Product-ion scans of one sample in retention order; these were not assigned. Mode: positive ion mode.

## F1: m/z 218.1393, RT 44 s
# >70%
218.143
# 30-70%
84.960 / 85.030 / 159.063
# 10-30%
78.999 / 86.095 / 105.952 / 106.989 / 113.956 / 118.942 / 129.082 / 136.952 / 140.002 / 144.957 / 145.067 / 152.965 / 153.000 / 158.971 / 179.024 / 192.980 / 201.072 / 209.016

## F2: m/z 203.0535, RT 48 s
# >70%
203.053
# 30-70%
118.943 / 145.065
# 10-30%
97.005 / 113.964 / 115.942 / 141.958 / 142.957 / 143.073 / 146.074 / 147.121 / 149.064 / 159.968 / 160.995 / 181.041
# <10%
115.971 / 130.952 / 142.980 / 158.960 / 163.030 / 174.039 / 178.999

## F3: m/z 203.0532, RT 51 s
# >70%
203.053
# 30-70%
141.959 / 159.973
# 10-30%
84.955 / 97.970 / 113.966 / 118.943 / 136.954 / 145.064 / 161.996 / 174.009 / 179.005
# <10%
90.948 / 109.102 / 143.068 / 145.019 / 157.019 / 159.002 / 161.973 / 166.958 / 180.979 / 188.067

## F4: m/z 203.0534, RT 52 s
# >70%
203.055
# 30-70%
141.961 / 145.064 / 159.971 / 178.999
# 10-30%
84.961 / 97.966 / 100.931 / 108.959 / 117.067 / 118.944 / 134.970 / 136.953 / 160.979 / 161.028 / 176.014 / 177.012 / 177.977 / 196.920
# <10%
131.977 / 142.982 / 146.067

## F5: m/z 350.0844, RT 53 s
# >70%
350.083
# 10-30%
90.949 / 136.995 / 159.017 / 166.084 / 174.051 / 184.058 / 188.064 / 203.078 / 211.094 / 230.077 / 264.992 / 291.180 / 291.202 / 305.996 / 308.043 / 308.967 / 313.978 / 332.752
# <10%
174.994 / 259.862 / 291.063

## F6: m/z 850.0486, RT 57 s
# >70%
808.001
# 10-30%
808.999 / 850.047
# <10%
175.989 / 228.911 / 250.914 / 299.925 / 319.934 / 340.929 / 451.949 / 483.838 / 563.971 / 635.474 / 655.976 / 675.978 / 807.906 / 810.009

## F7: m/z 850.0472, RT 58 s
# >70%
807.999
# 10-30%
809.019 / 850.043
# <10%
182.973 / 248.918 / 317.941 / 319.930 / 320.917 / 543.971 / 675.977 / 810.004

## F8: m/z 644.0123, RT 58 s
# >70%
644.017
# 10-30%
306.045 / 362.230
# <10%
208.942 / 210.044 / 224.001 / 224.986 / 227.992 / 265.060 / 270.992 / 316.106 / 350.077 / 364.876 / 435.461 / 437.032 / 437.998 / 458.813 / 481.485 / 491.030 / 504.394 / 525.673 / 535.879

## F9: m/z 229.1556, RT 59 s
# >70%
229.153
# <10%
86.096 / 110.970 / 129.002 / 142.090 / 144.972 / 152.987 / 183.925 / 186.962 / 189.016 / 189.041 / 199.038 / 207.006 / 219.013 / 225.008

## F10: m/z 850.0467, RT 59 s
# >70%
808.004
# 10-30%
809.007 / 850.050
# <10%
227.927 / 245.940 / 248.918 / 320.919 / 411.950 / 431.945 / 523.945 / 563.811 / 675.977 / 693.991 / 809.997

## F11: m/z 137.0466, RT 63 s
# >70%
137.049
# 10-30%
99.008 / 120.046
# <10%
118.067 / 118.923 / 120.022

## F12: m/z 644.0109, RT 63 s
# >70%
644.015
# 10-30%
339.000 / 457.879 / 473.458 / 489.937 / 607.120 / 628.069
# <10%
120.077 / 218.962 / 247.120 / 252.910 / 298.929 / 303.813 / 318.975 / 330.821 / 364.042 / 399.039 / 403.110 / 414.258 / 488.694 / 512.949 / 566.980

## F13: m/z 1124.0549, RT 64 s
# >70%
203.054 / 943.985
# 10-30%
209.095 / 789.994
# <10%
120.087 / 145.049 / 155.066 / 179.972 / 192.065 / 204.962 / 218.966 / 226.019 / 304.113 / 350.082 / 570.540 / 679.010 / 692.454 / 804.450 / 838.849 / 840.448 / 921.999 / 977.971

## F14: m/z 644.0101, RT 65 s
# >70%
644.018
# 10-30%
185.012 / 238.019 / 336.993 / 337.966 / 343.035 / 453.107 / 473.943 / 478.202 / 499.968 / 515.847 / 521.043 / 521.078 / 544.985 / 585.545 / 642.435
# <10%
163.109 / 253.171 / 368.836 / 407.891 / 505.273 / 534.986

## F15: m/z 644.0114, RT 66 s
# >70%
644.012
# 10-30%
126.969 / 136.934 / 174.106 / 215.909 / 221.995 / 239.126 / 270.088 / 319.184 / 386.132 / 415.416 / 431.054 / 442.912 / 462.961 / 475.079 / 483.820 / 603.530
# <10%
228.844 / 303.073 / 385.929 / 491.002 / 508.104

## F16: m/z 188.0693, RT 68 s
# >70%
188.069
# 30-70%
163.943
# 10-30%
97.968 / 105.969 / 116.932 / 132.100 / 139.012 / 143.009 / 145.088 / 146.058 / 159.968 / 160.046 / 170.061 / 170.969
# <10%
114.948 / 118.941 / 121.963 / 129.041 / 148.073 / 148.953 / 153.130

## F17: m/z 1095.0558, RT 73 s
# >70%
174.054 / 943.992
# 10-30%
173.045 / 175.059 / 255.869 / 277.999 / 350.102 / 445.907 / 458.998 / 698.921 / 879.921 / 922.029 / 944.997 / 1014.893
# <10%
247.937 / 428.041 / 491.909 / 562.933 / 713.539 / 771.762 / 943.763 / 1051.911

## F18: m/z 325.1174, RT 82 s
# >70%
174.054
# 10-30%
175.057 / 310.128
# <10%
120.083 / 132.081 / 158.063 / 162.092 / 192.065 / 224.000 / 233.000 / 264.127 / 292.122 / 323.152 / 323.174

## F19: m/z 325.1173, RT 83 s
# >70%
174.053
# 10-30%
175.058 / 292.120 / 310.132
# <10%
192.066 / 236.019 / 244.097 / 264.117 / 298.064 / 307.198

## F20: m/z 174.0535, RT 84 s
# >70%
174.053
# 10-30%
143.023
# <10%
84.015 / 87.080 / 104.028 / 106.996 / 109.065 / 109.096 / 115.958 / 132.001 / 134.131 / 134.971 / 135.970 / 148.113 / 149.944 / 156.993 / 159.043 / 159.975 / 161.053 / 164.025 / 170.962

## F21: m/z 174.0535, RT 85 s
# >70%
174.053
# <10%
81.066 / 111.015 / 128.056 / 131.928 / 132.003 / 149.945 / 151.081 / 157.088 / 158.004 / 165.987 / 167.977

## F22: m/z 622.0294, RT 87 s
# >70%
622.030
# 10-30%
188.074 / 205.100
# <10%
189.077 / 225.929 / 227.081 / 227.925 / 228.907 / 245.937 / 247.933 / 267.942 / 287.941 / 291.941 / 309.947 / 311.948 / 329.959 / 331.959 / 334.937 / 475.989 / 477.981 / 540.003 / 558.014

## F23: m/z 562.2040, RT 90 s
# >70%
188.071 / 205.099
# 10-30%
146.060 / 206.099
# <10%
144.081 / 189.074 / 498.480

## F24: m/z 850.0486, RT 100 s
# >70%
808.002
# 10-30%
809.008 / 850.047
# <10%
225.932 / 245.931 / 471.960 / 675.969 / 676.021 / 807.910

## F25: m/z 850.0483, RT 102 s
# >70%
808.001
# 10-30%
809.004 / 850.052
# <10%
173.993 / 245.937 / 246.925 / 248.918 / 543.965 / 675.974

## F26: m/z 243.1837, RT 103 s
# >70%
243.184
# 30-70%
159.969 / 185.081
# 10-30%
85.028 / 102.090 / 131.012 / 134.904 / 137.090 / 150.050 / 161.016 / 163.043 / 164.071 / 165.091 / 172.007 / 179.931 / 182.986 / 184.972 / 219.080 / 220.046 / 224.164 / 225.150 / 236.045

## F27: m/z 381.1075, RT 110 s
# >70%
202.047
# 30-70%
105.030
# 10-30%
136.078 / 139.005 / 160.006 / 195.095 / 212.128 / 217.084 / 220.055 / 233.113 / 234.017 / 238.030 / 239.973 / 251.014 / 268.164 / 295.052 / 300.170 / 310.961 / 342.989 / 365.160 / 377.239 / 379.097

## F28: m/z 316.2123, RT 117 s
# >70%
316.210
# 10-30%
139.078 / 155.077 / 171.103 / 181.054 / 187.108 / 202.990 / 214.913 / 222.007 / 227.090 / 228.126 / 230.914 / 231.041 / 233.109 / 237.154 / 239.127 / 241.103 / 243.892 / 269.126 / 275.155 / 292.963 / 297.112

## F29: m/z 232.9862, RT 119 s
# >70%
232.986
# 10-30%
153.032
# <10%
118.045 / 125.984 / 143.994 / 144.959 / 154.035 / 161.994 / 163.031 / 174.792 / 175.074 / 181.040 / 182.096 / 186.086 / 190.974 / 193.038 / 200.104 / 204.091 / 231.084

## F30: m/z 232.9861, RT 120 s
# >70%
232.987
# 10-30%
153.029
# <10%
108.044 / 125.939 / 125.960 / 125.986 / 130.092 / 143.997 / 150.064 / 150.107 / 154.034 / 157.046 / 157.930 / 176.083 / 181.040 / 183.913 / 187.008 / 197.156 / 198.059 / 200.097 / 215.111 / 222.011

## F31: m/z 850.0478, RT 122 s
# >70%
808.001
# 10-30%
232.987 / 809.011 / 850.045
# <10%
175.994 / 227.926 / 245.936 / 317.940 / 438.021 / 442.983 / 543.956 / 675.977

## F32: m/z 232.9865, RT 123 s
# >70%
232.986
# 30-70%
153.027
# 10-30%
84.961
# <10%
102.972 / 118.088 / 127.929 / 133.098 / 145.025 / 157.927 / 158.051 / 170.978 / 176.049 / 188.129 / 197.156 / 199.076 / 209.064 / 215.135

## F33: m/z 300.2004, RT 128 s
# >70%
300.201
# 30-70%
143.096 / 193.140
# 10-30%
86.972 / 145.049 / 176.980 / 184.134 / 211.979 / 216.119 / 230.146 / 245.153
# <10%
81.068 / 115.032 / 156.108 / 176.134 / 182.047 / 202.095 / 203.941 / 229.147 / 239.143 / 250.282 / 253.969

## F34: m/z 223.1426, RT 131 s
# >70%
223.141
# 10-30%
177.055
# <10%
115.953 / 125.003 / 125.064 / 135.119 / 142.961 / 146.057 / 149.025 / 150.091 / 150.959 / 159.967 / 164.112 / 164.989 / 182.017 / 182.980 / 189.165 / 197.135 / 201.057 / 207.116 / 211.083 / 215.990

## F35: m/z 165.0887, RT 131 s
# >70%
165.090
# 10-30%
84.961 / 148.091
# <10%
104.007 / 124.081 / 140.985 / 143.981 / 156.960 / 162.008

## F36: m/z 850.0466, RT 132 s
# >70%
808.002
# 10-30%
809.013 / 850.056
# <10%
164.957 / 170.993 / 182.967 / 232.922 / 245.939 / 248.917 / 268.921 / 305.935 / 327.978 / 348.975 / 450.094 / 451.945 / 496.283 / 543.952 / 666.126 / 675.996 / 735.163 / 737.082 / 738.237

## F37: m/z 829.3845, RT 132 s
# >70%
829.384
# 10-30%
195.088 / 296.148 / 306.121 / 324.149 / 325.148 / 355.076 / 435.180 / 436.240 / 488.183 / 539.767
# <10%
112.077 / 129.100 / 130.059 / 159.091 / 248.905 / 251.130 / 283.031 / 478.802 / 502.149 / 738.883 / 827.272

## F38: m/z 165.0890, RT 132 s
# >70%
165.087
# 10-30%
84.961 / 125.077 / 141.058 / 141.982 / 143.997 / 151.052 / 154.074
# <10%
83.062 / 85.966 / 101.016 / 102.972 / 103.076 / 122.024 / 123.009 / 123.044 / 125.988 / 126.077 / 147.068 / 148.080 / 156.945 / 162.016

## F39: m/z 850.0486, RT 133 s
# >70%
808.002
# 10-30%
809.006 / 850.042
# <10%
128.989 / 164.960 / 175.995 / 227.925 / 228.911 / 248.917 / 299.927 / 319.942 / 431.936 / 503.962 / 543.972 / 558.532 / 562.992 / 563.961 / 675.990 / 805.399 / 809.997

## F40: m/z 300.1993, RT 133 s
# >70%
193.139 / 300.199
# 30-70%
102.092 / 202.107
# 10-30%
123.119 / 145.048 / 216.121 / 234.183
# <10%
84.079 / 85.930 / 99.043 / 115.042 / 116.997 / 140.144 / 149.083 / 159.076 / 162.038 / 165.072 / 211.091 / 246.116 / 254.126 / 283.164

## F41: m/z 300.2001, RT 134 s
# >70%
193.141 / 300.199
# 30-70%
202.108
# 10-30%
102.091 / 123.118 / 145.047 / 216.126
# <10%
124.124 / 125.094 / 159.063 / 165.165 / 169.090 / 178.965 / 201.954 / 203.109 / 205.040 / 206.157 / 228.123 / 244.093 / 254.080 / 267.097 / 297.963

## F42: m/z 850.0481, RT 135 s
# >70%
808.006
# 10-30%
675.988 / 808.996 / 850.041
# <10%
207.921 / 227.931 / 228.908 / 236.960 / 245.939 / 246.924 / 248.917 / 299.919 / 321.922 / 411.944 / 429.697 / 534.927 / 543.966 / 552.473 / 563.978 / 810.009

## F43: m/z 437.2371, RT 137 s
# >70%
437.237
# 10-30%
220.105 / 235.159 / 394.248
# <10%
102.056 / 136.041 / 164.119 / 173.125 / 186.986 / 207.064 / 207.173 / 231.099 / 248.132 / 249.160 / 282.824 / 306.953 / 318.954 / 364.925 / 366.195 / 427.726 / 434.281 / 435.282

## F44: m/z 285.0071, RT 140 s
# >70%
267.980
# 30-70%
225.969
# 10-30%
117.058 / 143.073 / 145.052 / 223.973 / 265.981 / 268.984 / 285.007
# <10%
144.078 / 158.083 / 170.059 / 184.963 / 222.983 / 224.978 / 226.975 / 237.007 / 239.002 / 244.097 / 266.987 / 283.150 / 283.267

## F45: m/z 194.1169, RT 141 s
# >70%
194.117
# 10-30%
105.032 / 133.032 / 135.043 / 166.029 / 169.991 / 170.966 / 185.051
# <10%
102.091 / 108.915 / 116.093 / 123.041 / 133.103 / 146.958 / 146.995 / 147.019 / 151.943 / 170.073 / 177.025 / 177.098 / 183.093 / 184.059

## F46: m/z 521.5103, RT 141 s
# >70%
498.500 / 507.489
# 30-70%
516.506
# 10-30%
86.096 / 130.048 / 173.015 / 177.994 / 203.083 / 225.968 / 267.138 / 285.002 / 287.055 / 307.976 / 322.933 / 340.978 / 341.927 / 378.870 / 413.462 / 442.487 / 498.995 / 505.203 / 507.567

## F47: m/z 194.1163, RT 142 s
# >70%
194.118
# 10-30%
170.972
# <10%
84.958 / 105.069 / 109.065 / 110.974 / 117.095 / 124.896 / 152.900 / 165.014 / 170.999 / 175.024 / 177.058

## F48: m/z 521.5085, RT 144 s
# >70%
498.495 / 507.496
# 10-30%
160.990 / 182.055 / 200.143 / 209.091 / 215.927 / 234.968 / 249.120 / 270.105 / 291.895 / 310.918 / 325.111 / 326.108 / 329.685 / 348.967 / 407.099 / 444.921 / 451.050 / 507.991 / 514.781 / 519.006

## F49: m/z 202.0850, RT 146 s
# >70%
145.066
# 10-30%
85.028 / 100.077 / 111.116 / 113.964 / 115.981 / 117.007 / 117.062 / 124.006 / 128.939 / 130.086 / 146.066 / 155.062 / 160.996 / 177.958 / 178.055 / 178.096 / 179.020 / 180.019 / 184.092 / 184.137 / 197.008

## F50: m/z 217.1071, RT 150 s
# >70%
217.107
# 30-70%
125.002 / 134.995 / 143.091 / 145.066 / 155.069 / 172.131 / 173.080 / 192.995 / 197.067
# 10-30%
119.993 / 133.924 / 139.024 / 181.125 / 190.040 / 191.019 / 191.108 / 194.966 / 199.149 / 203.994 / 204.075 / 211.015

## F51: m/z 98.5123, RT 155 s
# >70%
96.011
# 30-70%
76.017 / 88.024
# 10-30%
87.003 / 95.009

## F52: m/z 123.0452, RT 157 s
# >70%
123.044
# 10-30%
79.054
# <10%
83.063 / 88.024 / 90.941 / 97.028 / 111.018

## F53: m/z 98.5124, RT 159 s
# >70%
87.004
# 30-70%
96.010
# 10-30%
88.008 / 95.014 / 96.080

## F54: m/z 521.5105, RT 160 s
# >70%
507.498
# 30-70%
239.094 / 498.487
# 10-30%
181.098 / 235.002 / 235.111 / 241.093 / 245.113 / 259.931 / 286.046 / 287.017 / 328.116 / 337.007 / 367.284 / 391.175 / 396.220 / 452.487 / 462.937 / 467.040 / 478.268 / 507.451 / 508.009

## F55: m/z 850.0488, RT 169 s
# >70%
807.999
# 30-70%
850.046
# 10-30%
809.011
# <10%
154.088 / 210.921 / 227.122 / 227.928 / 239.064 / 243.890 / 248.915 / 295.957 / 299.945 / 359.945 / 543.959 / 557.289 / 563.978 / 641.725 / 675.974 / 677.006 / 687.152 / 701.195 / 847.645

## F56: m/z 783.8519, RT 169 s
# >70%
783.851
# 10-30%
84.081 / 124.993 / 126.054 / 129.103 / 199.107 / 213.091 / 223.115 / 262.981 / 274.828 / 337.051 / 358.904 / 380.921 / 422.951 / 475.335 / 537.007 / 562.182 / 568.961 / 604.345 / 682.975 / 740.891 / 744.609

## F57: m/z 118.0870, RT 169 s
# >70%
118.087
# 10-30%
77.060 / 96.032 / 98.011 / 100.123 / 101.878
# <10%
80.944 / 87.043 / 96.010

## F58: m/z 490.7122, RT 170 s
# >70%
490.711
# 30-70%
110.073
# 10-30%
215.102 / 304.941 / 308.974 / 314.048 / 321.087 / 332.027 / 338.098 / 344.154 / 360.151 / 383.148 / 404.130 / 409.042 / 412.198 / 418.710 / 425.163 / 431.478 / 436.124 / 447.179 / 468.221 / 489.110

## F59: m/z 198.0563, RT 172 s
# >70%
198.057
# 10-30%
106.992 / 110.010 / 110.908 / 111.079 / 114.062 / 119.026 / 121.109 / 125.003 / 140.003 / 141.094 / 142.988 / 158.964 / 176.073 / 179.074 / 180.049 / 181.122 / 187.008

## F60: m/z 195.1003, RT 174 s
# >70%
195.099
# 10-30%
116.970 / 135.046 / 138.065 / 148.059 / 149.063 / 151.039 / 151.147 / 154.121 / 159.967 / 172.060 / 172.977
# <10%
89.058 / 121.065 / 144.961 / 148.081 / 171.962 / 176.029

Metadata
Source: Homo sapiens
Mass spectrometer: maXis 4G
Preparation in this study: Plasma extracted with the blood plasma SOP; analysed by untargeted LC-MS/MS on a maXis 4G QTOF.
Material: blood plasma
Clinical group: liver cirrhosis
Study: Nobel twin study blood plasma
Repository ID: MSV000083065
